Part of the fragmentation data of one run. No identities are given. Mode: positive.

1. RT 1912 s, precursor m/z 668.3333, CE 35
mz: [488.8109, 327.2374]
relInt: [31, 999]

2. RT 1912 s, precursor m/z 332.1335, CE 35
mz: [313.3676, 297.0184, 278.9215, 261.0046, 242.9449, 233.1162, 231.1277, 218.9271, 215.0734, 200.8985, 193.0479, 180.0716, 173.0052, 169.9175, 163.0170, 153.0458, 145.0139, 106.9970]
relInt: [51, 35, 630, 460, 39, 31, 22, 999, 25, 38, 40, 761, 30, 193, 60, 83, 49, 27]

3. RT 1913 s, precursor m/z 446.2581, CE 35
mz: [239.1471, 164.8930]
relInt: [999, 22]

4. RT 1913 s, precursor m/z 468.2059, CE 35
mz: [450.2455, 432.3476, 423.0323, 422.1395, 415.0498, 414.3221, 409.0697, 397.1408, 388.8780, 379.2166, 335.8995, 306.2432, 291.1336, 289.0293, 249.0062, 230.9872, 213.2377, 148.9579]
relInt: [999, 133, 129, 169, 130, 482, 103, 153, 141, 197, 101, 243, 226, 153, 235, 308, 97, 133]

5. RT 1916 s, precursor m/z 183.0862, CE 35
mz: [165.0050, 155.0519, 146.9226, 142.0174, 136.9824, 128.9328, 110.9355, 98.9339, 68.9081]
relInt: [999, 24, 577, 75, 29, 87, 35, 23, 40]

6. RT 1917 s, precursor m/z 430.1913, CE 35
mz: [421.4967, 418.0331, 412.3784, 411.3614, 394.8958, 393.9572, 385.2246, 383.9961, 371.2304, 348.9860, 338.8904, 337.9939, 320.7998, 308.2572, 303.0463, 267.1747, 223.2443, 162.9102]
relInt: [43, 33, 214, 93, 36, 32, 39, 48, 29, 58, 999, 124, 713, 26, 41, 29, 51, 114]

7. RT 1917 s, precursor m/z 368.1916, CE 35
mz: [350.8935, 350.2510, 349.3403, 332.7618, 331.8786, 322.7502, 315.0056, 305.1316, 296.9111, 249.0679, 248.2852, 230.7821, 189.1427, 172.9136, 170.8744, 144.8966, 143.0726, 125.1090]
relInt: [498, 500, 95, 249, 125, 207, 417, 97, 78, 999, 91, 107, 277, 68, 73, 84, 83, 108]

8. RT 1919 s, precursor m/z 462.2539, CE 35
mz: [444.9722, 283.2054]
relInt: [44, 999]

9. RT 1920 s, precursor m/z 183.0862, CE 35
mz: [164.9199, 147.0274, 141.9697, 128.9674, 111.0408, 99.0211, 68.9884]
relInt: [999, 583, 62, 110, 34, 31, 40]

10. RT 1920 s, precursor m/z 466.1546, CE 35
mz: [447.7341, 305.2195, 294.9753, 282.9849, 155.0785]
relInt: [31, 999, 59, 22, 21]

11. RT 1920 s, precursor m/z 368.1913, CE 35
mz: [350.7824, 350.0516, 340.6639, 327.3069, 326.2050, 324.0251, 322.0872, 315.0504, 308.7157, 277.0022, 265.9942, 259.8188, 248.9453, 231.0797, 206.2246, 189.0061, 188.2406, 173.0745]
relInt: [691, 373, 103, 220, 83, 101, 125, 314, 76, 136, 150, 71, 999, 148, 155, 115, 192, 78]

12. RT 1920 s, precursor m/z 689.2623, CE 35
mz: [671.2463, 630.5557, 621.5650, 612.4553, 598.4685, 591.3765, 590.4066, 588.3629, 571.8695, 533.4367, 528.3808, 527.3438, 517.5812, 495.3030, 492.6881, 421.3650, 395.3508, 237.0173]
relInt: [173, 24, 33, 42, 53, 24, 46, 31, 23, 60, 24, 999, 27, 24, 33, 22, 25, 21]

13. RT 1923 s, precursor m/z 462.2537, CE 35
mz: [445.0098, 283.1112]
relInt: [37, 999]

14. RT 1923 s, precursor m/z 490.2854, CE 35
mz: [283.2430, 177.0921]
relInt: [999, 33]

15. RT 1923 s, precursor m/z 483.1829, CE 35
mz: [474.9089, 465.3143, 464.0624, 447.3214, 429.3589, 402.0571, 392.4371, 375.0215, 363.6763, 361.3269, 353.0639, 335.2221, 321.2543, 320.1780, 307.3533, 303.0769, 286.7989, 233.2919]
relInt: [57, 634, 110, 75, 59, 30, 104, 35, 41, 57, 35, 55, 999, 134, 47, 27, 35, 33]

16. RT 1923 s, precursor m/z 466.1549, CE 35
mz: [305.1897, 294.8867, 258.7285, 154.9438]
relInt: [999, 36, 22, 23]

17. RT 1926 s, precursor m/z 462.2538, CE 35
mz: [444.7901, 283.1423]
relInt: [53, 999]

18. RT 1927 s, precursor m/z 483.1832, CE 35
mz: [465.7353, 464.7831, 447.1657, 421.1287, 392.2428, 379.7406, 353.2081, 351.0218, 321.1852, 319.1287, 315.0688, 307.3119, 303.2197, 298.8327, 279.1637, 235.0353, 190.9947]
relInt: [34, 159, 33, 29, 20, 25, 27, 23, 999, 35, 21, 29, 39, 21, 35, 26, 22]

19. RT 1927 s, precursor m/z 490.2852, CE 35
mz: [283.1121, 177.0528]
relInt: [999, 29]

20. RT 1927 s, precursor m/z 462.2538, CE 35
mz: [445.9678, 445.2150, 329.2283, 284.2490, 283.1511]
relInt: [61, 53, 65, 999, 784]

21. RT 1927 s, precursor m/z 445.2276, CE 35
mz: [427.1860, 415.4316, 409.0326, 401.1475, 398.9054, 386.3969, 333.1662, 329.0912, 325.3265, 315.1738, 283.2332, 274.1331, 266.9028, 255.2711, 245.0941, 225.2617, 215.1529, 133.1713]
relInt: [574, 48, 45, 99, 117, 82, 41, 128, 38, 125, 999, 62, 80, 38, 70, 66, 135, 49]

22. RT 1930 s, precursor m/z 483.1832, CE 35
mz: [465.1829, 464.4173, 453.4916, 447.2198, 381.2693, 379.2648, 337.2959, 321.1636, 319.3559, 189.2025, 150.9645, 143.9173]
relInt: [121, 21, 58, 25, 27, 23, 43, 999, 62, 23, 24, 28]

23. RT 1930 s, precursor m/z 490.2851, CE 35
mz: [283.0608, 177.1022]
relInt: [999, 37]

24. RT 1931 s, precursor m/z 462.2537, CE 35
mz: [445.8202, 445.0543, 329.2263, 284.1932, 283.1606, 176.9935]
relInt: [79, 30, 69, 999, 740, 22]

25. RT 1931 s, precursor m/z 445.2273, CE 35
mz: [427.2287, 409.3517, 401.0892, 391.4028, 343.2529, 324.8932, 301.0807, 283.1118, 275.1600, 259.1807, 255.1775, 247.0927, 245.0941, 233.1701, 231.2204, 215.1245, 148.8154]
relInt: [577, 29, 29, 23, 38, 35, 53, 999, 29, 29, 28, 31, 39, 64, 28, 81, 53]

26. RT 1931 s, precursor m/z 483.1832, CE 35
mz: [466.0894, 438.2384, 423.8152, 421.1317, 368.3171, 351.7545, 340.0264, 327.9884, 322.1984, 321.1662, 278.1768, 276.8330]
relInt: [287, 38, 26, 32, 23, 24, 30, 24, 779, 999, 21, 30]

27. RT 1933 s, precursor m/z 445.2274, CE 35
mz: [436.0656, 427.4200, 426.7627, 423.1192, 401.3571, 399.4031, 395.2747, 369.3579, 333.0399, 331.3030, 323.2206, 305.0163, 283.2175, 265.2840, 259.1401, 245.1535, 195.9995, 185.0563]
relInt: [122, 519, 83, 128, 127, 214, 82, 128, 243, 77, 128, 78, 999, 263, 125, 109, 111, 157]

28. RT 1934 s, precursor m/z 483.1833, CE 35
mz: [467.4751, 466.2634, 441.4264, 438.3723, 430.1429, 420.9880, 419.5012, 408.3423, 353.2985, 351.4095, 322.2243, 321.2892, 319.9861, 308.2808, 307.0154, 304.1458, 223.0061, 207.1063]
relInt: [36, 538, 36, 110, 29, 77, 80, 75, 50, 42, 999, 815, 97, 148, 49, 80, 39, 42]

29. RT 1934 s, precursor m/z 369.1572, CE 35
mz: [351.1900, 350.4218, 337.1848, 333.2097, 327.2549, 325.3350, 323.3826, 306.9583, 305.1249, 297.1773, 291.2578, 251.0491, 239.2075, 231.0144, 221.2207, 206.9955, 203.0863, 193.0519]
relInt: [999, 302, 194, 180, 145, 290, 157, 118, 92, 82, 76, 102, 111, 174, 137, 418, 137, 153]

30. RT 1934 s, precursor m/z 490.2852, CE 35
mz: [305.1881, 284.1365, 283.1775, 178.1020, 176.9739]
relInt: [26, 999, 816, 22, 36]

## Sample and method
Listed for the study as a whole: Petroselinum crispum, blank sample
MS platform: LTQ-FT (Thermo Fisher Scientific)
Sample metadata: cultivar: Paramount; organism: Petroselinum crispum; treatment: greenhouse grown, 15N labeled; tissue: shoot
Title: LC-MS analysis of parsley
